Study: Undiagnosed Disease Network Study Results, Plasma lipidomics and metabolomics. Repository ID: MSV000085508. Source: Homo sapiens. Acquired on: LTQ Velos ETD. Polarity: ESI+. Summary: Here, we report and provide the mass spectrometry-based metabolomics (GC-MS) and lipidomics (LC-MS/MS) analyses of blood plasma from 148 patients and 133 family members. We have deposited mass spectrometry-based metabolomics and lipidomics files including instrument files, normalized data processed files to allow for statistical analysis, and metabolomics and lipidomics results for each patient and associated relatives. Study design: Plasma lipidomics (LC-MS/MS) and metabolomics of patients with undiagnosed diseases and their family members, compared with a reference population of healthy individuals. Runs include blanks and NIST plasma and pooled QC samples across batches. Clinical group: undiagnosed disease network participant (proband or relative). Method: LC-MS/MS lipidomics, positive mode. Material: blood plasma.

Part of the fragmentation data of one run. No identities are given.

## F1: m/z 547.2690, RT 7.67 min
104.1069 | 38 / 105.1102 | 5 / 184.0735 | 100 / 185.0771 | 11 / 528.3484 | 6 / 529.3487 | 6

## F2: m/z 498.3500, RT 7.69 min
104.1068 | 41 / 105.1102 | 14 / 184.0734 | 100 / 185.0770 | 40 / 186.0777 | 32 / 480.3355 | 11 / 498.3452 | 32

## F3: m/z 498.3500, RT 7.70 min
104.0204 | 8 / 183.9863 | 26 / 185.0044 | 10 / 185.9838 | 6 / 478.2628 | 4 / 479.2696 | 45 / 480.2736 | 100

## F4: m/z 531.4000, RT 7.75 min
104.1069 | 45 / 105.1102 | 14 / 184.0735 | 100 / 185.0771 | 32 / 186.0778 | 23 / 512.3915 | 5 / 513.3956 | 15 / 531.4044 | 56

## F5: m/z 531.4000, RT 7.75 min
184.0479 | 28 / 185.0575 | 12 / 186.0502 | 5 / 511.4120 | 5 / 512.4230 | 59 / 513.3969 | 100

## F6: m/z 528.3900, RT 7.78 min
104.1068 | 43 / 184.0734 | 100 / 510.3824 | 11 / 528.3938 | 42

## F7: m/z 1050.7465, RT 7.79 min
104.1070 | 56 / 184.0736 | 100 / 504.3459 | 9 / 511.3893 | 8 / 522.3566 | 49 / 523.3593 | 9 / 529.3998 | 49 / 530.4030 | 8

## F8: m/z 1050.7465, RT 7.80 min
504.3115 | 16 / 511.3640 | 17 / 522.3154 | 100 / 528.5718 | 6 / 529.3472 | 96 / 536.3069 | 6 / 543.3769 | 6 / 625.3898 | 25 / 632.4452 | 22

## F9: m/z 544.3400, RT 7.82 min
104.1069 | 42 / 485.2641 | 100 / 544.3380 | 20

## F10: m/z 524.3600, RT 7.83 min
184.0416 | 23 / 185.0677 | 10 / 186.0583 | 7 / 505.3771 | 33 / 506.3580 | 100

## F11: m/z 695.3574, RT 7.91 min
184.0438 | 66 / 339.1549 | 10 / 394.3517 | 10 / 415.1070 | 15 / 417.2716 | 11 / 506.4492 | 17 / 510.1697 | 20 / 518.4346 | 13 / 522.4228 | 22 / 541.2711 | 10 / 544.3651 | 43 / 545.3155 | 36 / 555.8807 | 97 / 572.7835 | 27 / 581.3535 | 18 / 619.4429 | 10 / 635.3870 | 11 / 636.6882 | 20 / 637.3904 | 100 / 638.5394 | 33 / 646.9322 | 10 / 650.4205 | 19 / 652.0674 | 11 / 659.5215 | 18 / 676.8626 | 24 / 677.5331 | 43 / 678.4799 | 48 / 679.4145 | 15

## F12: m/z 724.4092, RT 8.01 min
193.0840 | 5 / 291.2482 | 4 / 325.1934 | 7 / 570.6944 | 6 / 579.5213 | 4 / 637.2986 | 67 / 638.3048 | 100 / 639.6181 | 9 / 647.5124 | 10 / 663.3488 | 4 / 665.9308 | 11 / 671.8898 | 6 / 674.4437 | 8 / 675.2507 | 11 / 690.3199 | 16 / 692.4564 | 6 / 701.3807 | 5 / 706.4924 | 19

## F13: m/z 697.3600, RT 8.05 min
637.2791 | 100 / 638.4283 | 12 / 639.4903 | 9 / 679.4174 | 8 / 680.3438 | 4 / 688.7750 | 5

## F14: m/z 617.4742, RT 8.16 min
337.1587 | 100 / 338.1007 | 4 / 339.1666 | 66 / 532.2931 | 4 / 599.3721 | 7

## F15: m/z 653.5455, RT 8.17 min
117.0907 | 36 / 184.0738 | 100 / 185.0767 | 67 / 186.0771 | 49 / 217.9419 | 47 / 268.8731 | 42 / 435.0179 | 38 / 465.5412 | 43 / 487.7697 | 38

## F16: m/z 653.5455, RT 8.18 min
183.9618 | 12 / 323.2615 | 7 / 325.2541 | 6 / 331.2292 | 6 / 337.0667 | 9 / 353.1602 | 8 / 373.2654 | 21 / 375.2070 | 11 / 397.2612 | 14 / 409.1969 | 12 / 493.3382 | 9 / 533.3977 | 14 / 551.2110 | 19 / 564.8358 | 6 / 575.5816 | 11 / 577.4859 | 9 / 579.3193 | 8 / 582.2971 | 6 / 593.4219 | 12 / 595.4749 | 36 / 597.5229 | 9 / 598.1879 | 67 / 607.4620 | 9 / 609.6148 | 7 / 618.2946 | 6 / 635.4053 | 100 / 636.4203 | 20 / 637.3177 | 49

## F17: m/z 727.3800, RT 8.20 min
369.1834 | 8 / 613.2697 | 33 / 669.3321 | 100 / 727.3867 | 42

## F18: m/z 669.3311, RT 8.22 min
181.0264 | 17 / 245.0943 | 7 / 283.1097 | 11 / 313.1204 | 29 / 369.1830 | 100 / 557.2076 | 53 / 613.2697 | 99 / 669.3322 | 48

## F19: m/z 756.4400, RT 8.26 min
137.9657 | 5 / 143.1217 | 5 / 176.1380 | 4 / 184.0750 | 7 / 221.0782 | 5 / 324.3213 | 6 / 369.1796 | 10 / 438.4219 | 6 / 613.2681 | 54 / 630.7770 | 5 / 669.3327 | 100 / 671.3878 | 11 / 756.4462 | 14

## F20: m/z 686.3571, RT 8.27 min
128.1311 | 38 / 184.0731 | 76 / 255.2307 | 100 / 264.1161 | 28 / 386.2082 | 65 / 401.2065 | 43 / 403.2982 | 29 / 587.4987 | 38 / 604.7659 | 30

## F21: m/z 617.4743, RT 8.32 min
337.1673 | 100 / 338.1989 | 4 / 339.1849 | 47 / 532.2576 | 19 / 599.3995 | 7

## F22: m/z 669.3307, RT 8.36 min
181.0263 | 17 / 245.0940 | 7 / 283.1095 | 12 / 313.1201 | 30 / 369.1827 | 100 / 557.2070 | 54 / 613.2690 | 99 / 669.3312 | 49

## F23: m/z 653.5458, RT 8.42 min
92.0462 | 17 / 105.1157 | 15 / 133.0856 | 19 / 184.0733 | 100 / 185.0761 | 33 / 236.7646 | 15 / 263.7175 | 15 / 328.7190 | 16 / 328.8362 | 17 / 332.7128 | 17 / 375.1833 | 30 / 385.8596 | 19 / 469.0833 | 16 / 474.2635 | 34 / 512.6987 | 17 / 525.1516 | 21 / 635.4031 | 26

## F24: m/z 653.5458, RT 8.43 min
184.0272 | 17 / 346.3065 | 11 / 353.3612 | 11 / 371.3525 | 16 / 373.2428 | 72 / 375.2206 | 25 / 397.3051 | 20 / 429.6999 | 11 / 439.2917 | 14 / 465.4668 | 11 / 511.3684 | 19 / 515.6998 | 12 / 533.3612 | 64 / 555.2834 | 12 / 568.2223 | 15 / 569.2193 | 25 / 577.5013 | 17 / 593.4205 | 26 / 594.5908 | 15 / 595.5745 | 51 / 609.5623 | 11 / 617.5663 | 12 / 621.5840 | 19 / 624.7972 | 12 / 635.4099 | 100 / 636.4563 | 69 / 644.2194 | 13 / 648.0681 | 12

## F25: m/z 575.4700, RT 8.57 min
387.3159 | 6 / 389.3119 | 12 / 403.3271 | 22 / 459.3549 | 5 / 461.3342 | 10 / 521.4847 | 8 / 539.3938 | 15 / 556.6144 | 5 / 557.4500 | 100

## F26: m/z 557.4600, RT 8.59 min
279.1524 | 5 / 369.2816 | 6 / 387.2821 | 4 / 409.2583 | 6 / 415.2098 | 8 / 423.3005 | 6 / 437.0720 | 7 / 441.2722 | 5 / 459.2704 | 4 / 473.2645 | 4 / 487.3808 | 5 / 503.2952 | 10 / 521.3188 | 67 / 538.7279 | 7 / 539.3474 | 100 / 540.3236 | 8 / 548.7588 | 29 / 549.3767 | 7

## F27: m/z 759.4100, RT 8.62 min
184.0736 | 25 / 241.0629 | 6 / 245.0943 | 8 / 371.1974 | 5 / 401.2092 | 100 / 661.4411 | 7 / 701.3590 | 45

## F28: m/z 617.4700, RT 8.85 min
335.2200 | 1 / 337.2357 | 15 / 339.2511 | 11 / 617.4763 | 100

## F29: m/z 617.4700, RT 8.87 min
335.2429 | 5 / 337.2577 | 96 / 339.2398 | 49 / 599.5090 | 5 / 617.4785 | 100

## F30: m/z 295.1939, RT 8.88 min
135.1387 | 4 / 136.9979 | 6 / 171.1115 | 9 / 179.0351 | 9 / 235.2083 | 9 / 237.2949 | 7 / 245.2055 | 6 / 249.2096 | 5 / 259.1666 | 13 / 263.1809 | 44 / 264.2531 | 4 / 267.2651 | 5 / 276.2950 | 6 / 277.1634 | 100

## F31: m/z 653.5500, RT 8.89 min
310.2799 | 7 / 371.1739 | 9 / 373.1889 | 100 / 391.1986 | 11

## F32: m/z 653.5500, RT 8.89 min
309.2715 | 5 / 371.1540 | 4 / 373.1099 | 100 / 391.0530 | 4 / 529.2929 | 7 / 593.4089 | 6 / 595.5331 | 7 / 621.4214 | 6 / 635.4203 | 18 / 636.4474 | 19

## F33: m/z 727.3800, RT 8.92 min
320.8946 | 12 / 345.2989 | 11 / 363.4365 | 13 / 372.1563 | 11 / 385.0392 | 13 / 398.8900 | 15 / 423.3004 | 11 / 453.4988 | 8 / 454.4775 | 13 / 471.3126 | 9 / 535.5598 | 14 / 543.4752 | 9 / 561.6493 | 13 / 579.2578 | 10 / 586.4195 | 14 / 603.6236 | 13 / 606.4158 | 14 / 608.6976 | 12 / 629.3407 | 15 / 642.4848 | 32 / 653.4114 | 8 / 667.4562 | 47 / 669.3719 | 100 / 681.6057 | 7 / 697.6416 | 9 / 708.5892 | 17 / 709.5901 | 61 / 710.5008 | 12

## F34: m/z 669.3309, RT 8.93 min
181.0264 | 18 / 245.0942 | 8 / 283.1097 | 12 / 313.1203 | 31 / 369.1830 | 100 / 557.2073 | 55 / 613.2694 | 94 / 669.3320 | 43

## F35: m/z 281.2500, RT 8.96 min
83.0563 | 4 / 111.0534 | 6 / 125.0251 | 6 / 136.9974 | 4 / 139.0166 | 5 / 151.0987 | 4 / 155.0872 | 11 / 165.1588 | 6 / 169.1629 | 4 / 179.1216 | 10 / 183.2048 | 5 / 185.1483 | 5 / 193.0999 | 7 / 197.1087 | 7 / 207.1418 | 11 / 211.2005 | 5 / 221.1209 | 5 / 225.1852 | 4 / 235.1898 | 5 / 245.1811 | 38 / 263.1855 | 100

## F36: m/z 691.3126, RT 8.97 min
184.0735 | 12 / 185.0773 | 1 / 357.1469 | 1 / 691.3134 | 100

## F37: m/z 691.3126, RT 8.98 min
183.9994 | 26 / 185.0446 | 2 / 301.1202 | 2 / 357.1714 | 3 / 413.2131 | 10 / 485.0930 | 1 / 571.5332 | 2 / 593.3015 | 2 / 606.5864 | 1 / 628.6979 | 1 / 629.5507 | 1 / 631.5349 | 1 / 633.4066 | 2 / 634.3518 | 1 / 635.2888 | 2 / 655.1414 | 1 / 672.5145 | 2 / 673.4384 | 8 / 674.4276 | 8 / 682.2442 | 2 / 691.3170 | 100

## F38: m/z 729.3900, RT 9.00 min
283.3057 | 9 / 327.2968 | 11 / 369.0856 | 13 / 372.3092 | 10 / 384.8857 | 11 / 416.2570 | 14 / 451.2296 | 8 / 563.3044 | 13 / 599.4033 | 11 / 609.4178 | 8 / 613.6910 | 12 / 631.2583 | 43 / 635.3630 | 10 / 641.3352 | 13 / 644.3763 | 76 / 669.4266 | 44 / 670.3565 | 50 / 671.3649 | 42 / 684.7934 | 9 / 685.6376 | 9 / 687.4982 | 17 / 693.4591 | 18 / 697.3381 | 10 / 699.1108 | 8 / 710.6365 | 21 / 711.5129 | 100 / 712.5133 | 25 / 719.9662 | 9

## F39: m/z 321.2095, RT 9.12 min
97.1203 | 6 / 109.0763 | 4 / 133.1379 | 8 / 137.0854 | 9 / 151.0450 | 7 / 153.1130 | 7 / 165.1135 | 5 / 167.0464 | 4 / 171.1094 | 5 / 177.0994 | 10 / 179.1895 | 9 / 181.1129 | 5 / 193.1658 | 9 / 195.1349 | 14 / 209.0838 | 14 / 210.9958 | 6 / 243.2238 | 4 / 260.9485 | 7 / 263.2435 | 13 / 265.1855 | 7 / 275.2584 | 11 / 277.1982 | 4 / 279.2882 | 9 / 285.2806 | 8 / 293.3420 | 13 / 303.1708 | 100 / 304.3137 | 11

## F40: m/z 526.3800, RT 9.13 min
104.1070 | 42 / 105.1103 | 13 / 184.0737 | 100 / 185.0772 | 38 / 186.0780 | 24 / 508.3671 | 11 / 526.3775 | 29

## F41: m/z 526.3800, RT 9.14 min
184.0421 | 27 / 185.0655 | 11 / 186.0452 | 6 / 507.3940 | 43 / 508.3630 | 100

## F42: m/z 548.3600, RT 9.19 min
104.1069 | 42 / 105.1102 | 13 / 146.9819 | 10 / 487.2810 | 5 / 488.2837 | 44 / 489.2859 | 100 / 548.3597 | 10

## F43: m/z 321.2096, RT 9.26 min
97.0978 | 6 / 114.9615 | 4 / 133.0624 | 9 / 148.9981 | 9 / 149.9545 | 5 / 155.9452 | 4 / 177.0526 | 9 / 183.0635 | 4 / 193.1097 | 16 / 195.1629 | 6 / 203.1450 | 11 / 215.1883 | 5 / 221.1325 | 6 / 228.1266 | 7 / 251.1026 | 5 / 259.2115 | 5 / 261.0865 | 11 / 263.2725 | 7 / 265.0338 | 8 / 274.2577 | 7 / 279.0308 | 5 / 285.2294 | 13 / 293.1519 | 6 / 303.2657 | 100 / 304.0890 | 14

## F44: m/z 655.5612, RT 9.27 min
373.1324 | 6 / 375.1961 | 28 / 444.2080 | 6 / 524.3847 | 100 / 543.3951 | 4 / 597.3450 | 8 / 599.2182 | 7 / 637.5364 | 20 / 638.4814 | 8

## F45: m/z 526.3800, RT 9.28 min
104.1069 | 44 / 105.1102 | 15 / 184.0735 | 100 / 185.0771 | 40 / 186.0778 | 28 / 508.3663 | 12 / 526.3775 | 34

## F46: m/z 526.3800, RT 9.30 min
184.0526 | 16 / 185.0270 | 8 / 186.0305 | 5 / 507.3930 | 11 / 508.3880 | 100

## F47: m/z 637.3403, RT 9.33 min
165.0313 | 13 / 241.0629 | 7 / 297.1254 | 11 / 353.1880 | 94 / 355.2161 | 4 / 525.2198 | 22 / 581.2819 | 100 / 637.3417 | 99

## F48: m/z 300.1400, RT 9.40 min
172.1530 | 5 / 190.1107 | 4 / 193.0102 | 6 / 194.1518 | 4 / 199.1446 | 8 / 212.2636 | 5 / 226.2034 | 6 / 241.1247 | 11 / 243.1924 | 9 / 246.2902 | 15 / 258.2555 | 8 / 264.2677 | 38 / 265.1923 | 9 / 270.2176 | 7 / 282.2332 | 63 / 283.1446 | 100 / 284.1642 | 7

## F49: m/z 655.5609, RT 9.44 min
135.0779 | 11 / 182.7880 | 8 / 220.1132 | 8 / 225.1487 | 9 / 236.8897 | 10 / 246.1821 | 8 / 268.1272 | 9 / 270.8887 | 12 / 277.7626 | 8 / 289.6928 | 9 / 303.2869 | 9 / 328.8329 | 35 / 332.7990 | 9 / 339.9465 | 8 / 373.1640 | 18 / 375.1824 | 100 / 465.5559 | 10 / 475.2630 | 10 / 489.9436 | 13 / 534.0296 | 10 / 559.1299 | 8 / 615.9062 | 10 / 623.0120 | 9 / 644.6315 | 8

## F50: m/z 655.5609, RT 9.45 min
249.8969 | 10 / 310.2743 | 10 / 312.2074 | 9 / 328.8035 | 9 / 373.1964 | 48 / 374.2278 | 13 / 375.1122 | 100 / 376.2567 | 14 / 377.1277 | 10 / 385.2039 | 8 / 421.3420 | 10 / 441.3922 | 8 / 503.5037 | 8 / 517.3439 | 11 / 535.0062 | 12 / 559.3055 | 23 / 570.3558 | 34 / 578.5365 | 14 / 579.4636 | 34 / 595.2246 | 26 / 597.4490 | 53 / 599.2120 | 36 / 614.5397 | 12 / 623.3668 | 16 / 625.6586 | 16 / 633.0205 | 9 / 637.3491 | 77 / 638.2749 | 41

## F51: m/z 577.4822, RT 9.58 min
95.0854 | 20 / 97.1010 | 17 / 109.1011 | 18 / 121.1012 | 9 / 123.1169 | 14 / 125.0963 | 23 / 135.1169 | 9 / 137.1329 | 7 / 149.1328 | 7 / 171.1018 | 15 / 265.2166 | 8 / 277.2162 | 7 / 279.2322 | 15 / 291.2321 | 6 / 293.2483 | 9 / 307.2633 | 8 / 321.2111 | 7 / 391.3575 | 31 / 405.3728 | 10 / 415.3579 | 6 / 443.3899 | 8 / 463.3793 | 9 / 513.4708 | 7 / 523.4506 | 16 / 541.4614 | 47 / 558.4565 | 6 / 559.4713 | 100 / 577.4794 | 88
